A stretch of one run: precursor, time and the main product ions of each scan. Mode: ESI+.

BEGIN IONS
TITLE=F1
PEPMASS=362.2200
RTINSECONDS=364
345.2644 100
344.2769 28
156.9985 18
113.0941 15
101.1082 11
123.0713 9
232.2104 9
115.1485 9
111.1512 9
327.2293 8
END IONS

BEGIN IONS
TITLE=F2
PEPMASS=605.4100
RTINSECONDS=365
547.3394 100
546.3996 21
587.3042 12
545.3804 5
588.3162 3
517.3294 2
475.3096 2
570.3771 2
543.5023 2
569.4874 1
END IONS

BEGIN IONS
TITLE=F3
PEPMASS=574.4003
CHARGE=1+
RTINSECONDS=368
557.4015 100
539.2590 71
488.3359 51
487.4680 50
503.0937 34
555.5397 31
556.5938 28
537.5411 22
251.2936 21
401.1461 20
END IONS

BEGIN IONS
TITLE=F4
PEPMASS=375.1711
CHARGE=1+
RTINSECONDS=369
319.1095 100
375.1724 60
263.0469 45
END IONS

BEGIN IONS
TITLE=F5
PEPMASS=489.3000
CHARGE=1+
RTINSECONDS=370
377.1783 100
376.1751 60
320.1133 18
375.1610 16
321.1160 15
433.2398 14
319.1080 7
323.0542 4
139.9594 4
404.9847 4
END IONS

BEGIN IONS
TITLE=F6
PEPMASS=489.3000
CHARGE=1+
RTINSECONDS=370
433.2469 100
432.3030 36
377.2047 10
376.1950 8
431.3784 4
471.2281 1
375.1719 1
END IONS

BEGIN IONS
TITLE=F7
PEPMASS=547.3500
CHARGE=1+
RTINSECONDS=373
529.4634 100
530.2726 88
487.4572 40
488.4130 21
528.7313 18
459.3325 15
417.3267 14
501.4260 13
341.2081 12
405.3259 11
END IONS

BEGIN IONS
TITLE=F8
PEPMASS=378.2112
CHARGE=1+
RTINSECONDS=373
360.3684 100
361.1890 82
322.2165 62
115.1354 60
113.0862 54
97.1152 53
157.1441 51
111.1464 51
123.1421 49
248.1436 38
END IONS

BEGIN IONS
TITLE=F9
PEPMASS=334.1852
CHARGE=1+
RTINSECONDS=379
316.2788 100
317.1857 96
169.0983 35
101.0840 30
171.1670 28
149.1822 24
115.0461 22
299.2072 20
113.0221 19
167.1479 17
END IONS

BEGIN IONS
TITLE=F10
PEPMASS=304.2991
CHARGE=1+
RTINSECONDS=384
212.2205 100
286.9816 55
91.0975 19
95.0786 7
169.0749 6
269.1775 3
241.2032 3
244.1947 3
229.0328 3
119.1366 3
END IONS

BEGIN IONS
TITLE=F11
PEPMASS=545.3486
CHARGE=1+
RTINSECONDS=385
527.3720 100
528.3668 92
485.3391 22
487.3615 20
526.5852 20
415.2901 18
509.3553 15
510.3619 13
457.3765 13
499.4319 8
END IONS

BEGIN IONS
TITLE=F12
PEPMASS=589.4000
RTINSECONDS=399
572.4456 100
529.4210 34
571.7280 11
459.2762 1
END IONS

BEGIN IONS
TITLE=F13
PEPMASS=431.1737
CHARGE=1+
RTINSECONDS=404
375.1116 100
335.1699 89
271.2127 35
319.0430 19
215.1961 15
279.0947 14
241.1959 13
413.2945 10
353.2541 7
243.1189 6
END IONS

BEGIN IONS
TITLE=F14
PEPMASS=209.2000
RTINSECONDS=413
191.0049 100
149.0234 73
166.9949 51
151.0985 7
163.1402 5
139.1510 5
153.1611 4
121.1240 3
135.0956 3
113.1248 2
END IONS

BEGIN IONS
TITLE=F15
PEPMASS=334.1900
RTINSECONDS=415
119.0855 100
120.0888 64
213.2409 45
212.2375 27
121.0922 4
214.2430 3
334.1923 3
END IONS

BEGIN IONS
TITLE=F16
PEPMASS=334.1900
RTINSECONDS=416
213.2345 100
119.0584 57
212.2699 52
120.0784 40
214.2354 16
316.2685 12
317.2304 9
97.1270 3
101.0990 3
157.1436 3
END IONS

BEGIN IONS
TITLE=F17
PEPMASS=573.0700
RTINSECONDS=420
555.3876 100
554.4335 27
537.3177 25
556.3083 21
443.2629 19
517.1426 18
513.3304 16
327.2584 14
184.1128 13
387.1683 11
END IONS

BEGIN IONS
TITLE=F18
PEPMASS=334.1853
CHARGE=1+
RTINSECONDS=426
317.2147 100
316.3124 84
101.1121 35
137.1710 28
171.1819 27
169.1724 24
113.1349 24
120.1540 23
167.1678 22
136.1345 21
END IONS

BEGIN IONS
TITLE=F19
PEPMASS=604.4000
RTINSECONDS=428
587.4546 100
461.2447 29
291.2358 24
235.1013 20
586.6160 18
335.1902 14
209.1392 8
191.0497 7
569.3860 7
279.2286 7
END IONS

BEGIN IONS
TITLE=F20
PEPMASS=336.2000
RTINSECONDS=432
318.1800 100
319.2189 31
123.1096 12
276.1958 11
300.2159 11
115.1029 11
278.2428 10
248.3123 9
222.1831 8
301.1907 8
END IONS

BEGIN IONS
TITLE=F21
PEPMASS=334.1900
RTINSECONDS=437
213.2346 100
119.0439 88
120.0685 69
212.2248 61
214.2413 31
316.3469 5
121.0894 4
317.2163 3
206.2250 3
299.1538 2
END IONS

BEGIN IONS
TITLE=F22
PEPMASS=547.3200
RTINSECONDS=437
184.0735 100
185.0769 19
133.0859 7
459.3838 6
279.0538 6
280.0583 5
485.4375 5
123.0806 4
261.0435 4
417.1572 4
END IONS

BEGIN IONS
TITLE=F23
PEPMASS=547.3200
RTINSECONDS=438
529.4560 100
184.0249 35
530.4161 35
528.4835 31
487.3191 17
417.2429 15
459.2238 13
511.5124 10
485.5295 9
489.3972 9
END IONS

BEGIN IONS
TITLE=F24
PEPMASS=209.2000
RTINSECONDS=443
191.1151 100
149.0130 84
167.0424 47
151.1791 6
135.0776 4
163.1901 3
139.1054 3
153.1212 2
189.9886 2
181.1661 2
END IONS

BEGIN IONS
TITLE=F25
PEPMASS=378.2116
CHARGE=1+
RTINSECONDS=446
360.2892 100
361.1726 78
248.1526 52
115.0175 52
113.1333 51
97.1034 41
157.1050 35
123.0092 34
359.3201 34
141.0684 26
END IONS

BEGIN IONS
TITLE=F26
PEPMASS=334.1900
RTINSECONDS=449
317.1965 100
316.3701 94
213.2684 58
169.1608 38
119.1622 38
97.0458 26
115.0963 26
157.0623 26
171.1604 22
120.1635 17
END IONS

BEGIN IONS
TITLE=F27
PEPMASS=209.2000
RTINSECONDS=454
191.0428 100
149.0533 81
167.0506 49
151.1789 8
139.1756 6
163.1443 5
135.0997 3
181.2234 2
137.0878 2
173.2093 2
END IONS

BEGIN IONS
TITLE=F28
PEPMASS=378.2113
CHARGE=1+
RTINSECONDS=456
322.0777 100
360.4032 85
99.0813 57
361.2333 49
321.1396 46
248.2499 39
113.0864 37
123.1378 35
115.1199 34
157.1637 29
END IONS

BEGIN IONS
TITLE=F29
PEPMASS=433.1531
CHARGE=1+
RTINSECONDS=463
377.0882 100
335.1920 86
279.1346 28
321.0353 22
215.1409 11
271.2377 10
415.3848 9
244.9956 8
223.0913 6
159.1367 3
END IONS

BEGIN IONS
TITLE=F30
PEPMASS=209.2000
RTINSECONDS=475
191.0826 100
149.0063 89
166.9958 52
151.1474 7
182.1825 7
163.2068 4
139.1809 3
181.1739 3
135.1033 3
113.0423 2
END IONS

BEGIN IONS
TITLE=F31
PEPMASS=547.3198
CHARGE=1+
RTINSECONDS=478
529.4318 100
530.4421 50
528.4663 23
417.3241 23
487.3994 21
511.4328 17
459.4254 14
489.4129 11
512.3554 10
501.4760 7
END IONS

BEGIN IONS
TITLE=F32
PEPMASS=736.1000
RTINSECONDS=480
719.1038 100
717.6064 2
END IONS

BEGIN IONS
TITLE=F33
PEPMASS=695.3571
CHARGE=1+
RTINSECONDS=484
686.7316 100
656.9108 25
658.7809 18
637.4434 12
638.4800 8
184.1626 7
293.1557 6
635.4489 6
549.5897 5
565.3615 5
END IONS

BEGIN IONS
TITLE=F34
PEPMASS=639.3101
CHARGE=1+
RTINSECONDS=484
583.2488 100
582.2461 36
527.1863 32
526.1841 19
639.3120 15
394.0897 9
395.0916 7
393.0864 7
525.1820 4
338.0268 4
END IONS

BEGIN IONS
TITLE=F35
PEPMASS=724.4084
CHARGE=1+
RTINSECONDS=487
638.3552 100
706.5823 88
690.6525 58
675.4881 55
707.6870 41
594.2915 37
637.4330 33
435.2538 22
664.7170 22
220.1626 21
END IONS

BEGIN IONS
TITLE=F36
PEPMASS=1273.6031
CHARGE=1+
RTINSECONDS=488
581.2432 100
637.3064 29
525.1870 24
393.0925 8
692.8583 5
170.1365 5
1045.5299 5
317.3222 5
143.0093 5
157.9912 5
END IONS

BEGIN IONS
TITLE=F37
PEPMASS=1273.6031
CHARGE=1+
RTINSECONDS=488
637.3998 100
581.3248 38
525.2444 12
469.2318 2
END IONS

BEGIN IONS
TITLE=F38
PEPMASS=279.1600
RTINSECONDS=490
205.0955 100
261.1999 37
149.0294 25
243.1982 9
233.2188 6
219.1245 5
167.0576 4
191.1732 3
221.2535 3
235.2807 2
END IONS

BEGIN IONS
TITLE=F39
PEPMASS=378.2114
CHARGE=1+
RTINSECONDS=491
360.3435 100
361.1519 90
99.1185 86
115.1085 50
123.0821 40
248.1591 39
113.1294 36
111.0530 34
157.1103 34
141.1387 29
END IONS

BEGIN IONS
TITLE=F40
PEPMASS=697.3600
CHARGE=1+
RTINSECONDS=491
637.4207 100
679.5099 34
567.4203 18
659.3781 18
680.5140 16
638.4453 13
639.5468 11
678.6405 7
599.5661 7
609.4422 6
END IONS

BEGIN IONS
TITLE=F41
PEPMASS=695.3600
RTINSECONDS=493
677.7015 100
635.5598 64
184.2321 60
676.7777 48
662.7126 47
663.6958 42
365.2278 34
437.3299 30
687.1124 30
451.2046 30
END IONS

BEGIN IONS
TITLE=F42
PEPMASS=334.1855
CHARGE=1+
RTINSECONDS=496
317.1973 100
316.2753 98
97.0531 28
169.0640 26
99.1214 25
101.0934 20
109.0892 20
299.0367 18
167.1737 18
157.1295 18
END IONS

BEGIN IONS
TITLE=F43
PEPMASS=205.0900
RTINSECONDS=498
149.1296 100
187.1954 70
177.1385 38
161.1964 30
147.1661 20
158.8789 19
109.1317 12
123.0920 10
145.1254 9
164.0817 6
END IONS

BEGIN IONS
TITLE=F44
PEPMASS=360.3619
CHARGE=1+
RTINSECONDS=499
119.0844 100
360.3654 57
242.2911 8
117.0473 5
91.0872 3
241.1410 2
343.2371 2
END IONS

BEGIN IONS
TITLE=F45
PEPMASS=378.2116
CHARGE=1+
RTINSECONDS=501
360.2346 100
361.1427 84
115.0270 55
99.1119 49
113.0415 45
318.3244 33
141.1124 33
157.1173 33
248.1393 28
137.1716 24
END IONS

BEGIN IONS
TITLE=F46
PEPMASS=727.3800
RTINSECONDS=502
669.3311 100
613.2691 39
727.3837 36
184.0732 16
369.1827 9
123.0421 7
195.0977 4
557.1974 3
181.0839 3
339.0116 3
END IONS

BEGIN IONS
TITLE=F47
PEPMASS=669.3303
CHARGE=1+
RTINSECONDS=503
369.1828 100
613.2692 98
557.2070 55
669.3317 43
313.1202 29
181.0262 18
283.1096 12
245.0941 7
501.1443 4
383.1985 4
END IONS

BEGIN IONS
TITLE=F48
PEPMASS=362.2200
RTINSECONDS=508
241.2639 100
345.3000 83
119.0398 38
120.0847 33
344.4103 32
99.0603 30
113.1184 20
327.2330 17
157.1393 14
111.0859 12
END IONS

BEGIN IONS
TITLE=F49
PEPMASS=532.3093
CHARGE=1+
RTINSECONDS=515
515.4888 100
516.4099 37
473.3013 33
524.8530 23
497.4133 22
445.4858 21
403.2519 18
475.3665 16
514.6704 14
489.3697 11
END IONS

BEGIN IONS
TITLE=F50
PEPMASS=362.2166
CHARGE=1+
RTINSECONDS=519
345.3110 100
344.2981 28
99.0606 24
113.0450 19
157.0933 12
327.1638 11
101.1383 11
119.1067 9
123.1461 8
109.1127 8
END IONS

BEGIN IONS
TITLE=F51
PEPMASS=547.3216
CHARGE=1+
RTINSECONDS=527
529.4532 100
530.4118 53
417.2239 28
528.6504 26
487.5080 18
511.4837 14
489.4289 14
459.4039 11
501.5047 10
503.3635 9
END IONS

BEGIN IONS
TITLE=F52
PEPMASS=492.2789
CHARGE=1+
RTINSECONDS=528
474.4287 100
473.4585 63
475.3721 63
362.3367 45
432.3921 38
123.1512 21
457.3203 19
434.3265 16
157.1147 16
429.4043 14
END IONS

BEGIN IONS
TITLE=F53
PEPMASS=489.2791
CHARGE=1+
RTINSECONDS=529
471.4043 100
480.9052 48
472.3338 36
401.2978 23
429.2955 17
470.5127 14
431.3865 13
359.3456 12
433.4053 12
454.4024 9
END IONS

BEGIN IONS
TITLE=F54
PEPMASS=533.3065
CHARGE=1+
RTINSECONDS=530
515.3266 100
524.7946 34
473.2780 26
516.3560 24
403.3661 18
475.3130 17
445.3914 16
498.3343 12
497.3620 11
487.5347 10
END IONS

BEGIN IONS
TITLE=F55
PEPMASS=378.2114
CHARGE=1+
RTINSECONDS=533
360.2713 100
361.2627 78
157.0346 48
99.0598 46
115.0603 41
113.0951 38
97.0587 34
123.0676 26
359.4185 25
141.1874 25
END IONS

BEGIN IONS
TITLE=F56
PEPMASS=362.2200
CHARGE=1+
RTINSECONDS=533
119.0855 100
120.0888 60
241.2721 28
240.2686 14
243.2879 5
121.0921 2
242.2884 2
242.2712 1
91.0541 1
END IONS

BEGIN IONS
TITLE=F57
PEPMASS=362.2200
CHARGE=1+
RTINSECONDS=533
119.1113 100
240.2846 69
120.1191 59
345.2169 23
344.2938 9
115.0942 6
121.1522 6
123.1408 5
157.1778 4
271.1566 4
END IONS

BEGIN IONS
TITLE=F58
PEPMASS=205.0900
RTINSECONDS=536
149.1150 100
187.1567 60
163.1794 36
135.1516 22
147.1499 15
161.1534 13
145.1767 12
164.0207 9
109.1433 6
123.1395 4
END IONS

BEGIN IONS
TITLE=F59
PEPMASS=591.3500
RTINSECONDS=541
573.4764 100
574.4141 40
531.3499 29
461.2319 25
533.3801 20
555.5128 16
572.6202 15
503.3506 13
529.4965 10
517.3673 9
END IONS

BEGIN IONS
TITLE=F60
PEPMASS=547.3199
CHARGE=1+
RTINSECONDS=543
529.4587 100
530.3995 48
487.4462 34
417.3412 22
459.4205 21
489.4411 17
511.4416 17
528.6371 14
512.4340 13
503.3929 10
END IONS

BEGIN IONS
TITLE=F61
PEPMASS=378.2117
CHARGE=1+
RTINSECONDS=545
360.3251 100
361.2635 93
99.0999 83
115.0988 81
157.0700 66
113.1329 57
359.6635 56
248.2584 54
318.1942 48
101.1258 34
END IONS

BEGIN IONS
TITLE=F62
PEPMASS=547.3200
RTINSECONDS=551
529.5087 100
530.4050 37
487.4026 31
417.2928 18
528.6681 15
488.3877 12
512.3463 11
489.3920 10
511.4149 10
503.3585 9
END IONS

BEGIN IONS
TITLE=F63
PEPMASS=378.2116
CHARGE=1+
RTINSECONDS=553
360.3099 100
115.1307 87
98.9182 73
361.1887 61
248.2318 49
123.0733 40
113.1143 37
157.1562 36
141.1088 35
101.0943 34
END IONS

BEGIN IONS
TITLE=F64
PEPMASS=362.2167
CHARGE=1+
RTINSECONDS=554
345.1790 100
344.2755 31
113.0664 23
99.0829 21
327.2060 19
157.1090 16
101.0619 12
123.1651 12
111.1389 10
302.2598 8
END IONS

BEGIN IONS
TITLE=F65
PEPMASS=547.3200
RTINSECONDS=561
487.2795 100
488.2830 75
104.1068 67
105.1101 6
146.9817 4
341.3057 2
133.0857 1
END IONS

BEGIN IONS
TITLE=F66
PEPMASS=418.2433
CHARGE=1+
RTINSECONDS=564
401.3105 100
402.1653 23
363.1479 21
359.1577 18
383.2708 15
400.4770 11
361.2943 10
305.1582 7
373.4130 7
331.2663 7
END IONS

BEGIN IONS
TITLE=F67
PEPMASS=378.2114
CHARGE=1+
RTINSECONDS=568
360.4367 100
361.3251 63
115.1030 53
141.1439 43
248.2272 37
111.0891 33
157.0661 32
359.4136 31
101.1410 31
113.1133 28
END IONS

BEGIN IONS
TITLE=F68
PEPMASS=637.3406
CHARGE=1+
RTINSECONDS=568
353.1879 100
581.2823 98
637.3417 98
525.2205 25
165.0312 15
297.1252 12
241.0626 7
525.1513 3
239.0835 3
393.0865 2
END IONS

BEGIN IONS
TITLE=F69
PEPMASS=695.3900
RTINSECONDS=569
637.3412 100
695.3961 46
581.2781 19
353.1888 8
184.0738 7
123.0421 4
237.1102 2
337.1683 2
137.0570 2
209.0786 2
END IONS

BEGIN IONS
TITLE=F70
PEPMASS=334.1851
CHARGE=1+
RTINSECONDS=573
317.1404 100
316.2115 52
169.1096 28
115.1415 23
97.1226 22
101.0679 20
149.0509 18
109.0590 17
299.0567 13
157.1374 13
END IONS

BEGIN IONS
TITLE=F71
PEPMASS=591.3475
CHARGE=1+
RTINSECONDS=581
573.4871 100
574.4318 55
531.2595 31
461.3025 25
533.2065 19
572.6700 15
556.3117 12
503.3940 12
517.4784 9
309.2534 9
END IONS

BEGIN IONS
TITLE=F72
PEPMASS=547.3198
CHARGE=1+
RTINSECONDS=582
529.4389 100
530.3698 42
528.8026 29
487.3052 24
489.3227 18
417.2219 17
459.4215 14
512.3024 12
511.2841 9
503.3440 8
END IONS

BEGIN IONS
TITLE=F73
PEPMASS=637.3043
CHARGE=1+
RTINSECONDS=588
581.2952 100
393.0787 93
525.1993 32
337.0172 26
469.1457 22
413.0698 11
449.1949 10
363.2700 8
END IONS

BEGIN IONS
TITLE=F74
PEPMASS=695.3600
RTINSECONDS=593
677.4881 100
565.3015 62
635.4439 58
637.4114 42
676.6558 41
607.4570 27
678.6411 26
451.4258 24
563.5014 22
651.3586 22
END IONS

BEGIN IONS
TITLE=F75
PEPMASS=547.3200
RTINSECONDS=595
529.3314 100
530.3528 42
487.2642 20
489.4052 17
417.3631 13
512.3630 12
459.4644 9
511.4507 9
485.4104 8
473.4016 8
END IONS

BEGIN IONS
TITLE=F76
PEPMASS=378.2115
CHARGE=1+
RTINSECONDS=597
360.2044 100
99.0767 54
361.2315 53
115.0562 44
97.1174 39
113.0692 35
141.0858 27
248.1197 26
123.0693 25
101.0766 22
END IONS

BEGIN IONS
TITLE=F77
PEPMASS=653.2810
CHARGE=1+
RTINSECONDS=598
597.2310 100
369.1662 21
541.1752 12
447.1779 6
329.0993 3
385.1052 3
597.8788 3
END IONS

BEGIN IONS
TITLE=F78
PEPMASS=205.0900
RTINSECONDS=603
149.0596 100
187.2265 67
177.1104 50
163.1465 31
161.0621 16
145.1647 9
163.9318 5
133.1328 4
97.1115 4
158.1970 3
END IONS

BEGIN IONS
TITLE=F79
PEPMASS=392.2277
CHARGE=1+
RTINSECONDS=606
375.1774 100
374.3051 75
280.1368 30
373.3083 28
149.0619 27
113.0823 24
97.1169 23
357.2322 23
150.0909 22
157.1186 20
END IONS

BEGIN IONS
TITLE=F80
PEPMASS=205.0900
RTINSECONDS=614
149.0603 100
187.0606 82
163.2044 27
159.1818 21
177.1275 20
161.1722 17
145.1154 16
147.1853 11
119.0204 10
97.1333 7
END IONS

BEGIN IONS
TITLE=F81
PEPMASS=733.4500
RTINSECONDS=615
715.4833 100
716.5798 56
603.4001 46
673.5300 27
184.0947 25
698.0639 24
604.4338 21
675.3381 18
547.1591 13
671.7369 13
END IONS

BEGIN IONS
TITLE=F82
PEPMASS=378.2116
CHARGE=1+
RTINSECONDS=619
360.3115 100
97.0086 43
99.0419 36
248.1602 33
101.0469 33
361.1856 31
115.1385 29
123.1001 27
157.0275 25
141.0878 25
END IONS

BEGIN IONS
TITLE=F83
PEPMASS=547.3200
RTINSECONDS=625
529.3759 100
530.3403 48
417.1942 20
487.3149 18
528.5824 17
489.2567 16
512.4042 13
311.2286 12
459.2505 10
123.0721 8
END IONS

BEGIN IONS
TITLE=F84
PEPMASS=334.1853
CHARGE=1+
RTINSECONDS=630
317.1196 100
316.3173 51
101.1298 34
169.0064 34
99.0860 25
113.1133 24
109.1166 23
170.9212 21
274.1611 18
299.2143 17
END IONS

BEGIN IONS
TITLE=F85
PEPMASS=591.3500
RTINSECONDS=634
573.5205 100
574.4579 40
531.2514 25
461.3632 17
533.2988 17
572.8414 14
503.3483 7
515.5132 6
517.5001 6
403.2729 6
END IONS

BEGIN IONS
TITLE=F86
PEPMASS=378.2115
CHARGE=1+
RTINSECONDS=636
360.3471 100
97.1052 73
361.1875 68
99.0969 62
359.6989 54
101.0645 53
123.1658 51
248.2900 47
157.1473 45
113.1073 42
END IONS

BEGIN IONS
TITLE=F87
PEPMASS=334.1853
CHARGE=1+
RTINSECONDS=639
317.1997 100
316.2877 64
157.1354 32
101.0438 30
169.1788 30
167.1361 26
149.1757 25
115.0812 21
274.1103 19
113.1065 17
END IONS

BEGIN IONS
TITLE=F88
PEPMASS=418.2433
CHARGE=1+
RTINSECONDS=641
401.3031 100
123.0808 95
109.1012 83
363.1967 50
137.1331 49
123.1171 47
149.1323 45
197.0783 40
131.0703 39
221.2047 35
END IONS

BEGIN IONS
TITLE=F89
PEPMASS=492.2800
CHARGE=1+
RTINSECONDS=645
474.4088 100
475.2687 49
473.4624 47
362.3006 39
432.3275 31
123.1248 22
157.0920 18
457.3148 17
111.1245 14
434.3800 12
END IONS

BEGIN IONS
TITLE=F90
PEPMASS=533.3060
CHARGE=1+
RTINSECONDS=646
515.4919 100
473.2621 49
524.8860 37
516.4864 36
403.3135 33
445.3797 29
514.8026 27
475.3036 24
497.5218 19
487.4548 17
END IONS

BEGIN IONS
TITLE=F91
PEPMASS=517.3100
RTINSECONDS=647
499.4850 100
500.3601 39
459.2230 32
457.1631 32
387.3203 28
498.7907 18
481.3546 17
482.3589 15
385.2174 14
255.1898 14
END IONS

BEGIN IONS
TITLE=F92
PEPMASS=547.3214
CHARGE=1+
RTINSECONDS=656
529.4551 100
530.4167 53
417.2970 22
487.4066 20
489.3482 16
459.4346 15
528.5488 12
311.1913 12
513.3506 11
511.5139 10
END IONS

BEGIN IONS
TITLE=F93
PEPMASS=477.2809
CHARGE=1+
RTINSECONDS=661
459.3808 100
460.3498 29
458.5272 21
417.4506 18
441.3882 13
419.3610 11
421.2917 10
416.7937 8
431.3772 8
347.2448 8
END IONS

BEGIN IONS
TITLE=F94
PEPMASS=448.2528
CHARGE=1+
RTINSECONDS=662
431.2345 100
430.4357 49
318.2417 36
413.3004 31
429.5110 30
141.1663 25
169.1248 24
99.0531 21
115.1042 20
157.1080 19
END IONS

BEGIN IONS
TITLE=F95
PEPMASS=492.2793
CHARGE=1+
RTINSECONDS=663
474.3183 100
475.2279 84
473.5105 68
362.1947 60
123.1485 37
432.3418 30
157.1485 29
457.2416 27
434.4166 21
403.3636 17
END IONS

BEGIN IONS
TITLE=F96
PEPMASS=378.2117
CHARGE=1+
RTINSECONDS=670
360.3231 100
115.1144 75
99.0669 59
113.0122 58
361.2765 56
97.0362 52
157.0427 45
248.2085 39
123.0587 26
111.1258 24
END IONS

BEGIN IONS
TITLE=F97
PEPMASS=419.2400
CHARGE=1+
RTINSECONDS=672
401.3020 100
123.0803 96
109.1012 65
97.0645 63
331.2970 52
95.0858 48
107.0858 42
319.1509 39
331.1902 38
137.1334 38
END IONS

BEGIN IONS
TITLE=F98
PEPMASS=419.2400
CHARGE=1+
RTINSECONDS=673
401.3300 100
402.2113 26
363.2542 18
359.1938 17
361.2830 12
373.2993 12
331.3709 12
383.3354 11
123.1456 8
375.3090 7
END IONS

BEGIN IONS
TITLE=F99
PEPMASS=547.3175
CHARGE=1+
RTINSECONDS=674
529.3621 100
530.3336 38
417.3058 20
487.2442 18
489.3212 16
311.2342 16
528.4632 15
459.3522 13
512.3286 9
485.4126 8
END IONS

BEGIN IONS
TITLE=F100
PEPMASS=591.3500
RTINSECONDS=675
573.4411 100
574.5385 46
531.2510 34
461.3905 24
533.3203 21
503.4885 17
572.4355 16
517.2825 9
459.3313 8
555.6855 8
END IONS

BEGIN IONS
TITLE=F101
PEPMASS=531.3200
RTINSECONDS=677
513.4017 100
514.4485 37
471.3248 31
410.3750 26
401.1340 26
443.3917 26
473.4138 24
474.4409 16
512.7236 15
475.4487 14
END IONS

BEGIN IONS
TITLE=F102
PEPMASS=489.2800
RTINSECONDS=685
471.3659 100
480.7581 69
472.3643 43
317.2112 30
377.1445 29
431.3317 17
454.2885 16
401.2667 14
453.3004 14
445.3269 13
END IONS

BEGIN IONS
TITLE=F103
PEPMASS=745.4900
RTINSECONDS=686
184.0733 100
219.1744 38
123.0415 5
195.0993 3
185.0768 3
137.0574 3
163.1113 3
309.1673 2
181.0848 2
197.0779 2
END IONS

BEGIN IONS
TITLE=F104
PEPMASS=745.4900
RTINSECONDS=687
219.1281 100
728.5549 29
727.7092 24
672.4531 10
203.2028 8
184.0771 7
615.5037 7
726.7839 4
685.5103 3
689.5258 3
END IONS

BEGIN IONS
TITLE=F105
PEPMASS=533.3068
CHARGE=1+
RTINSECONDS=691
515.3596 100
524.7925 42
516.3638 38
473.2418 27
403.2853 23
475.3504 16
497.5608 14
445.4031 11
498.4067 10
489.3819 8
END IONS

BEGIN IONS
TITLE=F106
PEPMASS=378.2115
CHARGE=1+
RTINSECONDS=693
360.3141 100
115.0589 82
99.0390 80
361.2130 77
113.1399 54
359.3851 51
157.1078 46
248.1510 42
101.0948 41
141.1451 38
END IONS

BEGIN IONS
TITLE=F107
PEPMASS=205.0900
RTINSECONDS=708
149.1379 100
187.1339 42
163.1493 29
177.1817 29
161.1327 16
145.1195 12
123.1443 9
135.1201 7
164.0195 7
97.1160 5
END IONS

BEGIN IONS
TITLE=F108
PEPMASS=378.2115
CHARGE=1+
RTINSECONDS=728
360.2487 100
361.1688 87
99.0417 70
97.1229 66
115.0851 60
248.1483 48
157.0068 43
113.0784 39
141.0282 36
111.1522 33
END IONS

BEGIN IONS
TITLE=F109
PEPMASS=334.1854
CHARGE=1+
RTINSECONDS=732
317.1502 100
316.2165 76
171.1378 33
113.1189 24
101.0612 24
169.1707 23
274.2770 21
299.1318 17
99.0630 16
109.0641 15
END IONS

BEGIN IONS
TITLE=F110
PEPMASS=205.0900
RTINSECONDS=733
149.0574 100
187.1649 57
177.1732 18
161.1404 16
145.1753 15
163.1053 14
147.1223 12
164.0662 6
111.0840 5
188.1012 3
END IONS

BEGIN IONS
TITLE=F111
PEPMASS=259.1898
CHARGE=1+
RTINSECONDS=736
147.0252 100
241.1507 72
129.0076 37
242.1261 19
201.1562 12
203.2100 9
217.1853 8
213.2168 8
185.1656 6
223.0738 6
END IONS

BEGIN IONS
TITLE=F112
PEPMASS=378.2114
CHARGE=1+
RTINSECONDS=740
360.3518 100
115.1109 58
361.2066 57
113.0652 51
157.0657 40
248.2640 40
141.1877 39
97.1019 38
359.3611 36
123.1458 35
END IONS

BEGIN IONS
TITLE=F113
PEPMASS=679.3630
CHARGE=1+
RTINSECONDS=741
661.5273 100
662.4681 80
549.3715 27
591.5970 26
619.5279 25
562.8824 23
623.4855 20
577.4945 17
289.1671 14
479.3781 14
END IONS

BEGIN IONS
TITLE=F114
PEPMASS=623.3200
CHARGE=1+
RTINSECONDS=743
623.3174 100
434.1577 78
433.1546 52
435.1604 12
244.9978 9
147.1171 9
377.0919 8
378.0954 7
148.1203 5
295.1096 4
END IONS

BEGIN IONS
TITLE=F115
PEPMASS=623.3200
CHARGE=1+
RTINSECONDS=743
434.1895 100
566.3008 89
433.2035 63
510.2058 39
567.2868 26
435.1876 18
565.4242 17
377.0862 13
509.2471 12
336.1901 11
END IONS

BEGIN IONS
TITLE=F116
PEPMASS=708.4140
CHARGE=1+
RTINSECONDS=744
621.4137 100
622.3369 25
690.5040 21
691.4918 11
490.4273 6
673.7272 6
329.2175 6
654.7141 6
648.3784 5
474.1679 5
END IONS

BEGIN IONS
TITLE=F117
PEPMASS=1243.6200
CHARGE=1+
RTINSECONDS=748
622.4255 100
621.4854 77
623.3881 50
1225.2217 4
509.2386 4
433.3323 3
565.4210 3
891.6879 3
434.1241 2
624.3331 2
END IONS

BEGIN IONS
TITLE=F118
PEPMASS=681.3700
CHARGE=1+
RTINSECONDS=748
622.3992 100
621.4420 51
639.5100 26
663.5692 20
551.3241 17
184.1176 17
507.2577 10
335.3735 9
593.4990 8
567.5418 8
END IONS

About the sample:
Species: Homo sapiens
Instrument: LTQ Orbitrap Velos
Sample: extract: chloroform/methanol lipid phase (MPLEx); method: lipidomics LC-MS/MS positive mode, LTQ Orbitrap Velos; time: 72 h; treatment: mock infection (no virus); material: hepatocarcinoma cell line cells
Data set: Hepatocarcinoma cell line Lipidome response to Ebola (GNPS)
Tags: omics, lipidomics, Ebola
